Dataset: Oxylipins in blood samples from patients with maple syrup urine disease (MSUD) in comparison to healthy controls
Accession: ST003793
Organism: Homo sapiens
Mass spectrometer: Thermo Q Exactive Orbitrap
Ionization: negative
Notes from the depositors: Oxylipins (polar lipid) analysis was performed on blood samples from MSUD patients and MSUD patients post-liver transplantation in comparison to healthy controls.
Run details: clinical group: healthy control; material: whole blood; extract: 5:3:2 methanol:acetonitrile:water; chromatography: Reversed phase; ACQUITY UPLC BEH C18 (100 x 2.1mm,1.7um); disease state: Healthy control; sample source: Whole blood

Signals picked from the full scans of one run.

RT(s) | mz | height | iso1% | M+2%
118 | 469.140 | 1.3e5 | - | -
118 | 114.055 | 1.2e5 | - | -
118 | 435.142 | 1.0e5 | - | -
119 | 385.665 | 9.3e4 | - | -
119 | 456.179 | 6.3e5 | 23 | -
119 | 248.133 | 3.1e5 | - | -
119 | 274.112 | 2.8e5 | - | -
119 | 119.049 | 1.2e5 | - | -
119 | 216.106 | 7.1e5 | - | -
119 | 172.116 | 5.8e5 | - | -
119 | 521.169 | 1.4e5 | - | -
119 | 284.094 | 1.2e5 | - | -
120 | 317.115 | 6.5e5 | 20 | -
120 | 273.125 | 4.0e5 | - | -
120 | 255.114 | 2.6e5 | - | -
120 | 161.045 | 2.5e5 | - | -
120 | 120.011 | 1.4e5 | - | -
120 | 632.205 | 1.4e5 | - | -
120 | 556.197 | 1.3e5 | - | -
120 | 533.200 | 9.0e4 | - | -
120 | 145.086 | 4.5e5 | - | -
120 | 209.082 | 1.1e5 | - | -
120 | 225.059 | 1.3e5 | - | -
121 | 194.045 | 2.8e5 | - | -
121 | 136.039 | 1.6e5 | - | -
121 | 286.130 | 1.0e5 | - | -
121 | 331.133 | 3.3e5 | - | -
121 | 228.088 | 3.0e5 | - | -
121 | 196.097 | 9.6e4 | - | -
121 | 446.197 | 3.2e5 | - | -
121 | 263.096 | 2.5e5 | - | -
121 | 448.176 | 1.9e5 | 34 | -
122 | 327.145 | 1.1e5 | - | -
122 | 370.127 | 1.1e5 | - | -
122 | 450.192 | 2.5e5 | - | -
122 | 306.060 | 1.9e5 | - | -
122 | 648.243 | 1.7e5 | - | -
122 | 242.086 | 1.1e5 | - | -
122 | 325.130 | 1.1e5 | - | -
122 | 245.097 | 4.4e5 | - | -
